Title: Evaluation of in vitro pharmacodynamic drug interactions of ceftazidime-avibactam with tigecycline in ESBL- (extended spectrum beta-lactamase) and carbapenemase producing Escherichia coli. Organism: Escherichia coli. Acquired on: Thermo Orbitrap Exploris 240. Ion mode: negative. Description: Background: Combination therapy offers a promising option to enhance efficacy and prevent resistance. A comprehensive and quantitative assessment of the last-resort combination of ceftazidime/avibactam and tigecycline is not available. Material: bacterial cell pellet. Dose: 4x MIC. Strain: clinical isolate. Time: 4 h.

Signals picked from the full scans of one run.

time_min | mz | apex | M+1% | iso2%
15.13 | 148.9175 | 1.0e5 | - | -
15.13 | 96.9602 | 1.0e5 | - | -
15.14 | 614.6409 | 1.4e6 | 46 | -
15.14 | 617.6453 | 5.6e5 | 49 | -
15.14 | 89.0245 | 4.0e5 | - | -
15.14 | 626.1337 | 2.7e5 | 22 | -
15.14 | 644.6096 | 1.2e5 | - | -
15.14 | 67.4067 | 1.0e5 | - | -
15.14 | 655.6424 | 9.0e4 | 72 | -
15.15 | 129.0195 | 5.6e5 | - | -
15.15 | 616.1434 | 1.0e5 | - | -
15.15 | 599.6561 | 8.9e4 | 38 | -
15.17 | 637.1244 | 1.4e5 | - | -
15.17 | 645.6262 | 8.7e4 | 60 | -
15.18 | 134.8951 | 5.4e5 | - | -
15.18 | 625.6320 | 5.3e5 | 27 | -
15.19 | 88.0405 | 7.6e4 | - | -
15.20 | 61.0182 | 2.2e6 | - | -
15.20 | 85.0296 | 4.1e5 | 4 | -
15.21 | 141.0171 | 1.9e6 | - | -
15.21 | 129.0195 | 1.0e6 | 5 | -
15.21 | 173.0093 | 4.3e5 | 6 | -
15.22 | 133.0144 | 2.1e6 | - | -
15.22 | 194.9060 | 1.9e6 | - | -
15.22 | 73.0296 | 5.0e5 | - | -
15.22 | 844.7225 | 2.1e5 | 60 | -
15.23 | 220.9711 | 1.7e5 | - | -
15.24 | 61.0181 | 1.9e6 | - | -
15.24 | 156.9910 | 3.8e5 | - | -
15.28 | 146.9661 | 4.3e5 | - | -
15.31 | 83.0251 | 4.1e5 | - | -
15.31 | 106.0412 | 1.7e5 | - | -
15.34 | 61.0181 | 2.0e6 | - | -
15.36 | 133.0143 | 9.6e5 | - | -
15.36 | 155.0019 | 6.6e5 | - | -
15.36 | 146.9661 | 5.1e5 | - | -
15.42 | 61.0182 | 1.9e6 | - | -
15.43 | 156.9910 | 3.6e5 | - | -
15.45 | 438.5844 | 2.2e5 | 31 | -
15.46 | 61.0181 | 1.9e6 | - | -
15.46 | 156.9910 | 3.6e5 | - | -
15.47 | 155.0019 | 6.9e5 | - | -
15.47 | 240.8709 | 2.2e5 | - | -
15.47 | 238.8702 | 1.5e5 | - | -
15.47 | 234.8723 | 1.4e5 | - | -
15.47 | 159.8940 | 9.5e4 | - | -
15.47 | 156.8950 | 8.7e4 | - | -
15.48 | 61.0182 | 1.8e6 | - | -
15.48 | 89.0245 | 3.6e5 | - | -
15.48 | 239.8716 | 8.4e4 | - | -
15.49 | 162.8936 | 1.7e5 | - | -
15.49 | 179.0383 | 1.6e5 | - | -
15.49 | 160.8929 | 1.2e5 | - | -
15.50 | 237.8713 | 1.3e5 | - | -
15.50 | 242.8728 | 8.0e4 | - | -
15.52 | 560.1449 | 5.4e5 | 45 | -
15.53 | 155.0019 | 6.9e5 | - | -
15.55 | 73.0295 | 4.7e5 | - | -
15.56 | 61.0181 | 1.9e6 | - | -
15.56 | 83.0251 | 4.3e5 | - | -
15.56 | 371.5389 | 7.4e4 | 26 | -
15.59 | 155.0019 | 6.8e5 | - | -
15.62 | 156.9910 | 3.6e5 | - | -
15.63 | 481.9775 | 2.3e5 | - | -
15.64 | 194.9060 | 1.6e6 | - | -
15.64 | 89.0245 | 3.5e5 | - | -
15.68 | 432.5589 | 3.7e5 | 31 | -
15.69 | 133.0144 | 1.0e6 | - | -
15.69 | 179.0383 | 1.5e5 | - | -
15.73 | 141.0171 | 1.8e6 | - | -
15.76 | 61.0181 | 1.9e6 | - | -
15.77 | 524.6266 | 1.2e6 | 38 | -
15.78 | 141.0171 | 1.8e6 | - | -
15.78 | 194.9060 | 1.6e6 | - | -
15.78 | 156.9910 | 3.7e5 | - | -
15.78 | 535.6179 | 1.3e5 | 47 | -
15.80 | 61.9891 | 1.5e5 | - | -
15.82 | 668.1650 | 1.8e5 | 82 | -
15.82 | 247.9901 | 8.3e4 | - | -
15.84 | 83.0251 | 4.5e5 | - | -
15.84 | 250.9817 | 4.1e5 | - | -
15.84 | 106.0412 | 1.1e5 | - | -
15.85 | 179.0383 | 1.4e5 | - | -
15.87 | 61.0181 | 1.9e6 | - | -
15.88 | 73.0295 | 4.5e5 | - | -
15.88 | 278.0006 | 2.3e5 | - | -
15.90 | 155.0019 | 7.3e5 | - | -
15.90 | 252.9787 | 1.5e5 | - | -
15.90 | 141.0171 | 1.9e6 | - | -
15.95 | 179.0383 | 1.5e5 | - | -
15.96 | 61.0182 | 1.9e6 | - | -
15.96 | 156.9910 | 3.7e5 | - | -
15.97 | 89.0245 | 4.1e5 | - | -
16.03 | 521.9836 | 1.2e5 | - | -
16.06 | 141.0171 | 1.8e6 | - | -
16.09 | 83.0251 | 4.3e5 | - | -
16.13 | 61.0182 | 1.9e6 | - | -
16.13 | 155.0019 | 7.3e5 | - | -
16.16 | 156.9910 | 3.3e5 | - | -
16.17 | 61.9890 | 1.7e5 | - | -
16.18 | 165.0195 | 3.9e5 | - | -
16.18 | 328.9591 | 8.3e4 | - | -
16.19 | 61.0182 | 1.9e6 | - | -
16.19 | 73.0295 | 4.2e5 | - | -
16.19 | 89.0245 | 4.1e5 | - | -
16.21 | 61.0181 | 1.9e6 | - | -
16.21 | 355.9784 | 1.0e5 | - | -
16.23 | 141.0170 | 1.7e6 | - | -
16.23 | 338.9892 | 1.2e5 | - | -
16.24 | 156.9910 | 3.1e5 | - | -
16.26 | 179.0383 | 1.3e5 | - | -
16.27 | 116.9287 | 4.6e5 | - | -
16.27 | 96.9697 | 1.9e5 | - | -
16.28 | 83.0251 | 4.7e5 | - | -
16.31 | 61.0181 | 1.9e6 | - | -
16.33 | 133.0144 | 1.2e6 | - | -
16.33 | 155.0019 | 7.7e5 | - | -
16.36 | 61.0181 | 1.9e6 | - | -
16.36 | 209.9343 | 9.1e4 | - | -
16.37 | 155.0019 | 7.9e5 | - | -
16.37 | 116.9287 | 5.7e5 | - | -
16.38 | 535.0846 | 3.2e5 | 38 | -
16.39 | 83.0251 | 4.4e5 | - | -
16.41 | 208.9347 | 8.6e5 | - | -
16.41 | 73.0295 | 4.4e5 | - | -
16.41 | 205.0355 | 1.6e5 | - | -
16.42 | 61.0181 | 1.9e6 | - | -
16.42 | 286.9121 | 4.2e5 | - | -
16.42 | 210.9318 | 3.3e5 | - | -
16.46 | 156.9910 | 3.1e5 | - | -
16.46 | 288.9091 | 1.8e5 | - | -
16.47 | 191.0199 | 3.0e5 | - | -
16.51 | 155.0019 | 8.4e5 | - | -
16.51 | 116.9286 | 6.2e5 | - | -
16.51 | 272.8833 | 6.2e5 | - | -
16.51 | 83.0251 | 4.3e5 | - | -
16.51 | 179.0383 | 1.6e5 | - | -
16.51 | 273.8832 | 1.3e5 | - | -
16.51 | 350.8610 | 1.0e5 | - | -
16.63 | 313.9311 | 3.8e5 | - | -
16.64 | 61.0181 | 1.9e6 | - | -
16.64 | 235.9537 | 2.2e5 | - | -
16.65 | 83.0251 | 4.3e5 | - | -
16.65 | 391.9089 | 8.6e4 | 40 | 20
16.67 | 155.0019 | 8.4e5 | - | -
16.67 | 91.0302 | 8.6e4 | - | -
16.70 | 61.0181 | 1.9e6 | - | -
16.70 | 156.9910 | 2.9e5 | - | -
16.70 | 68.0142 | 1.4e5 | - | -
16.73 | 61.0182 | 1.8e6 | - | -
16.74 | 83.0251 | 4.4e5 | - | -
16.74 | 314.9306 | 1.3e5 | - | -
16.75 | 61.0181 | 2.0e6 | - | -
16.75 | 65.0146 | 1.8e5 | - | -
16.76 | 155.0019 | 8.5e5 | - | -
16.80 | 83.0251 | 4.7e5 | - | -
16.84 | 155.0019 | 8.2e5 | - | -
16.85 | 141.0170 | 1.4e6 | - | -
16.87 | 60.0173 | 2.1e6 | - | -
16.88 | 116.9287 | 6.0e5 | - | -
16.89 | 155.0019 | 8.3e5 | - | -
16.92 | 61.0181 | 1.9e6 | - | -
16.92 | 83.0251 | 4.5e5 | - | -
16.94 | 156.9910 | 2.9e5 | - | -
16.97 | 155.0019 | 8.8e5 | - | -
16.98 | 73.0295 | 4.8e5 | - | -
17.01 | 141.0171 | 1.4e6 | - | -
17.04 | 61.0181 | 1.9e6 | - | -
17.05 | 141.0170 | 1.3e6 | - | -
17.07 | 61.0181 | 1.8e6 | - | -
17.08 | 61.0182 | 1.9e6 | - | -
17.09 | 141.0170 | 1.4e6 | - | -
17.11 | 155.0019 | 8.4e5 | - | -
17.12 | 141.0170 | 1.4e6 | - | -
17.13 | 61.0182 | 1.9e6 | - | -
17.14 | 173.9577 | 9.5e4 | - | -
17.16 | 106.0412 | 1.9e5 | - | -
17.16 | 179.0383 | 1.6e5 | - | -
17.17 | 155.0019 | 9.0e5 | - | -
17.22 | 83.0251 | 5.2e5 | - | -
17.22 | 91.0302 | 9.4e4 | - | -
17.25 | 61.0181 | 1.9e6 | - | -
17.28 | 141.0171 | 1.4e6 | - | -
17.28 | 154.9475 | 2.0e5 | - | -
17.29 | 156.9910 | 3.0e5 | - | -
17.32 | 68.0142 | 1.5e5 | - | -
17.33 | 146.9661 | 3.4e5 | - | -
17.33 | 65.0146 | 2.6e5 | - | -
17.33 | 106.0412 | 2.0e5 | - | -
17.35 | 61.0181 | 1.9e6 | - | -
17.36 | 141.0171 | 1.4e6 | - | -
17.37 | 172.9581 | 9.4e5 | - | -
17.42 | 61.0182 | 1.8e6 | - | -
17.42 | 83.0251 | 4.4e5 | - | -
17.45 | 61.0181 | 1.9e6 | - | -
17.46 | 141.0170 | 1.4e6 | - | -
17.46 | 89.0245 | 4.0e5 | - | -
17.49 | 156.9910 | 2.9e5 | - | -
17.53 | 83.0251 | 4.9e5 | - | -
17.54 | 65.0145 | 2.2e5 | 4 | -
